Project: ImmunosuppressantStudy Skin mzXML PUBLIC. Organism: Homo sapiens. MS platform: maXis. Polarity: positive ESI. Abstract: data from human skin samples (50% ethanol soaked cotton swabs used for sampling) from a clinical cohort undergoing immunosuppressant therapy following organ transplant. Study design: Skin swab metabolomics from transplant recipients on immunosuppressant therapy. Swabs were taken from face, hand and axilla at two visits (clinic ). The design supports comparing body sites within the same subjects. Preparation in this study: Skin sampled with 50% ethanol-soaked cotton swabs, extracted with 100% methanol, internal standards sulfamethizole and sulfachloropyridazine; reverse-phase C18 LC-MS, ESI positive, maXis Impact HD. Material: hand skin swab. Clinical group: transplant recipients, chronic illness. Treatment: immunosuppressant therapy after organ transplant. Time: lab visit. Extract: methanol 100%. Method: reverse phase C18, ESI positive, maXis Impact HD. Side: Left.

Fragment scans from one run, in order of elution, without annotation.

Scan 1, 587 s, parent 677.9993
# large [> 15 %]
283.2634 284.2685 311.2944 312.2976
# small [≤ 15 %]
89.0587 95.0862 109.0998 117.0901 135.1075 269.2452 285.2693 309.2816 311.2048 313.2974 333.1900 363.2142 377.2163 409.2839 421.2342 429.2509 447.2935 465.2635 499.3426 505.3377 542.3693 563.3804 675.5172

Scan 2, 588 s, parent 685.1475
# large [> 15 %]
175.1327 311.2936 312.3006 331.2098 389.2526 409.2628 496.3278 621.4186 679.4655
# small [≤ 15 %]
87.0461 117.0908 345.2084 351.2295 380.2449 429.2767 438.2832 438.7872 447.2896 487.3235 503.3298 505.3334 525.3582 554.3635 563.3757 680.4626 681.4688 681.9780 683.5303

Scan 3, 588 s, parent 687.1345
# large [> 15 %]
311.2943 312.2971 687.1356
# small [≤ 15 %]
89.0603 133.0868 283.2635 284.2648 309.2745 313.3019 339.3257 377.2069 389.2515 400.2618 409.2655 409.7623 438.2845 447.2942 467.3070 496.3310 505.3343 525.3593 525.8535 563.3820 612.4216 621.4200 679.4575 685.4519 685.5035

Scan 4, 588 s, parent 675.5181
# large [> 15 %]
283.2631 311.2942 312.2963 672.4790 672.9802 673.4874
# small [≤ 15 %]
117.0913 177.1105 233.1758 269.2466 282.2803 284.2326 284.2658 307.2648 313.2980 346.2261 361.2385 363.2113 377.2145 389.2229 505.3367 541.3674 615.5297 621.4234 631.4130 641.4404 673.9951 675.5087

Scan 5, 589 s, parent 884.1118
# large [> 15 %]
283.2624 284.2658
# small [≤ 15 %]
89.0597 133.0859 167.1396 177.1182 199.0967 239.2345 255.2310 270.2357 281.2477 285.2701 311.2944 312.2892 327.2887 333.1908 377.2102 415.3428 421.2367 471.2856 631.4408 631.4758 771.4344 880.6128 880.7673 881.6433 881.6906 884.1185

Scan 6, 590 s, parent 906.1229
# large [> 15 %]
283.2622 284.2672
# small [≤ 15 %]
89.0596 109.1023 117.0929 133.0855 144.0791 177.1112 188.1057 207.1088 221.1394 255.2309 283.3186 285.2689 311.2943 333.1846 355.0712 377.2163 421.2437 435.2210 485.3128 523.2599 694.4984 709.7366 838.6505 902.6113 903.6499 906.1257

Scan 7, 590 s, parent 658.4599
# large [> 15 %]
283.2629 284.2663 311.2929 312.2976 317.1728 318.1751 347.2198 361.2346 658.4622
# small [≤ 15 %]
115.0819 124.1250 132.9631 163.1169 173.1319 187.1046 227.1359 269.2464 309.2806 319.1854 333.2001 348.2181 362.2323 421.2327 515.2098 638.7177 655.4897 655.5975 656.4891

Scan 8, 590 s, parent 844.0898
# large [> 15 %]
173.1540 283.2610 842.5652 844.0892
# small [≤ 15 %]
115.1112 174.1587 231.1938 243.1746 249.2089 255.1553 284.2661 289.2379 291.2127 301.2170 311.2165 311.2943 312.2989 333.1955 429.2801 445.3126 487.3159 694.9913 840.5208 840.8793 841.2273 841.5871 842.0751 842.2470

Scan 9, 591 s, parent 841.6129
# large [> 15 %]
173.1536 283.2626 284.2661
# small [≤ 15 %]
115.1113 117.0910 174.1577 175.1351 185.1373 214.1555 233.1762 243.1756 285.2653 289.2353 311.2230 311.2926 369.2540 371.2406 377.2095 387.2677 421.2436 429.2827 543.3852 737.4976 837.6336 838.6394 839.6242 840.0884 841.6080

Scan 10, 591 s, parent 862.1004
# large [> 15 %]
283.2631 284.2657
# small [≤ 15 %]
89.0582 95.0880 109.1031 133.0868 177.1136 237.2232 239.2375 255.2327 256.2351 281.2500 283.1721 285.2696 289.1602 307.2177 311.2930 312.2956 327.2865 333.1891 377.2134 415.3407 421.2387 485.3079 694.4929 859.6295 860.1207 862.0959

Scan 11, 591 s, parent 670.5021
# large [> 15 %]
311.2941 312.2984
# small [≤ 15 %]
89.0598 95.0870 97.1031 99.1170 109.1021 120.9880 123.1177 143.1112 203.1297 221.1401 267.2666 283.2650 313.3014 339.3254 359.2178 360.2238 377.2199 443.2631 515.3170 527.4918 615.4456 666.7817 667.1227 667.4598 667.5576 667.7937

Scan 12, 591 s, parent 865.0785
# large [> 15 %]
283.2628 284.2661 865.0806
# small [≤ 15 %]
111.1196 123.1177 133.0878 177.1105 237.2203 239.2356 243.1181 255.2320 285.2678 311.2939 312.2953 327.2954 333.1861 377.2175 415.3476 421.2399 460.3780 485.3055 499.3253 631.4329 861.6111 862.0967 862.5959 863.1033 863.5765

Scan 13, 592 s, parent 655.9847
# large [> 15 %]
283.2605 284.2654 311.2943 312.2947 317.1716 653.5339
# small [≤ 15 %]
97.1031 105.0091 109.1056 151.1078 171.0135 177.1087 243.1166 275.0169 284.2085 285.2670 313.2987 317.1365 318.1765 319.1840 333.1875 347.2196 368.9645 421.2450 465.2776 513.3407 599.4843 634.2469

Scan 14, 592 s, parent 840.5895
# large [> 15 %]
283.2634 284.2670
# small [≤ 15 %]
87.0468 95.0869 115.1115 117.0901 173.1523 177.1111 214.1561 231.1954 239.2356 255.2333 256.2360 285.2709 311.2936 327.2913 329.2267 333.1849 351.2426 377.2139 421.2416 427.2993 471.2932 837.6240 838.6385 840.5938

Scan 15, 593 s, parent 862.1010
# large [> 15 %]
283.2633 284.2666
# small [≤ 15 %]
89.0643 133.0864 177.1154 188.1088 199.0981 221.1373 233.0206 239.2368 255.2329 262.1462 283.1783 285.2695 311.2956 312.2996 327.2855 333.1947 377.2158 415.3427 419.2256 421.2443 441.2788 457.2778 716.5026 771.4396 859.6200 862.0958

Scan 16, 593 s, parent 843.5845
# large [> 15 %]
283.2630 284.2658 843.5851
# small [≤ 15 %]
115.1146 117.0924 173.1538 174.1564 214.1607 231.1961 233.1728 255.2341 283.1709 285.2711 311.2959 333.1880 369.2702 371.2439 377.2150 415.3430 421.2414 457.2750 515.3230 529.3259 737.4938 840.0870 840.5920 841.0909 841.5842

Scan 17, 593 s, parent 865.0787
# large [> 15 %]
283.2624 284.2675 311.2932 865.0786
# small [≤ 15 %]
89.0626 133.0878 149.1340 152.8510 177.1092 239.2288 247.1733 255.2303 281.2473 285.2692 312.2977 313.3091 377.2143 398.1642 421.2443 464.2464 471.2910 487.3092 551.3071 672.4716 683.3779 862.0987 862.6070 863.1021

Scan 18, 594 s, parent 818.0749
# large [> 15 %]
283.2633 284.2659
# small [≤ 15 %]
133.0869 177.1110 255.2318 285.2688 311.2956 333.1881 377.2103 421.2409 457.2800 485.3066 513.3499 639.3544 815.5960 818.0766

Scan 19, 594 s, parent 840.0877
# large [> 15 %]
283.2631 284.2663
# small [≤ 15 %]
87.0471 115.1122 133.0883 173.1552 174.1560 231.1955 239.2366 255.2315 281.2455 283.1759 285.2686 311.2935 312.2993 327.2877 329.2278 333.1869 377.2150 378.2212 415.3417 421.2386 457.2756 499.3272 551.3091 840.0903

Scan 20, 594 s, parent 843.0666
# large [> 15 %]
283.2627 284.2665 843.0668
# small [≤ 15 %]
113.0615 115.1149 133.0854 173.1525 231.1939 239.2355 243.1727 255.2341 256.2358 285.2686 307.2160 311.2930 312.2991 313.2007 329.2348 333.1887 377.2111 421.2471 429.2814 457.2751 471.2975 487.3227 840.0855 840.5909 841.0831

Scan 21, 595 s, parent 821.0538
# large [> 15 %]
283.2628 284.2666 821.0538
# small [≤ 15 %]
89.0615 117.0922 121.1017 219.2139 231.1924 239.2344 255.2313 285.2705 311.2943 312.2982 327.2856 333.1881 377.2147 413.2398 421.2403 457.2809 471.2925 485.3020 499.3282 603.4013 683.3791 817.6117 818.0811 818.5805 819.0787

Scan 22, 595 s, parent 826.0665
# large [> 15 %]
283.2645 284.2656 821.5576 822.0563 822.2422 823.0667
# small [≤ 15 %]
125.1369 145.0980 167.1066 199.0914 213.1302 235.1291 245.2233 255.9986 311.2932 312.2985 317.8766 393.2326 427.1783 591.4090 785.2595 799.0235 810.5216 810.9412 811.5765 811.8034 821.9117 822.9146

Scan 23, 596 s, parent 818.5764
# large [> 15 %]
283.2635 284.2670
# small [≤ 15 %]
89.0610 95.0882 109.1019 133.0856 173.1554 177.1129 239.2378 240.2385 255.2325 283.3507 285.2708 311.2946 327.2925 328.2927 333.1881 375.1956 377.2142 378.2235 421.2403 485.3085 499.3142 815.5884 818.5798

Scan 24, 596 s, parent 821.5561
# large [> 15 %]
283.2632 284.2667 821.5566
# small [≤ 15 %]
115.1121 117.0907 255.2345 256.2405 285.2691 311.2944 312.3028 333.1890 377.2130 378.2208 421.2418 422.2421 457.2800 465.2737 486.3058 499.3249 629.4225 683.3781 817.6071 818.0701 818.2524 818.5715 819.0731 819.4026 819.5707

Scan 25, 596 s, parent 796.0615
# large [> 15 %]
283.2633 284.2670
# small [≤ 15 %]
95.0871 109.1023 133.0870 173.1533 239.2392 255.2317 281.2493 285.2694 311.2929 327.2928 333.1877 377.2120 415.3406 421.2381 485.3079 793.5007 794.5151 796.0632

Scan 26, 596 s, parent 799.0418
# large [> 15 %]
283.2639 284.2668 799.0432
# small [≤ 15 %]
95.0878 109.1037 133.0865 233.1731 239.2384 243.1216 281.2498 285.2737 289.1593 309.2806 311.2953 329.2439 331.1784 333.1929 377.2134 385.2115 386.2263 421.2371 457.2741 789.4393 796.0638 796.5668 797.0010 797.0761 797.2385

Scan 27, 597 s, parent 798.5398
# large [> 15 %]
283.2627 284.2649 798.5402
# small [≤ 15 %]
108.9328 109.1013 177.1118 184.0722 226.9564 285.2672 311.2950 327.2858 377.2156 378.2211 415.3433 421.2425 499.3377 732.9673 778.1442 794.6180 795.9991 796.0635 796.2501 796.4892 796.5560 796.7505 796.8046 796.8765 797.0029

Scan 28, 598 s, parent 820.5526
# large [> 15 %]
226.9514 283.2629 284.2672 820.5536
# small [≤ 15 %]
200.9514 201.1200 216.9287 227.1127 243.9438 255.2325 311.2974 327.2853 333.1916 377.2133 436.9445 457.2933 641.7886 668.8778 693.4400 712.3198 805.7043 817.6319 818.2450 818.5004 818.5824 818.7600 818.8509 819.0166

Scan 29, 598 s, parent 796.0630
# large [> 15 %]
283.2633 284.2674
# small [≤ 15 %]
89.0626 133.0875 135.9817 216.1120 216.9279 221.1382 226.9552 283.3520 285.2711 297.2805 311.2940 327.2905 363.9333 377.2136 385.8749 388.8601 421.2431 483.8918 499.3280 521.2728 758.2466 782.1156 792.6995 793.9166 794.0884 796.0533
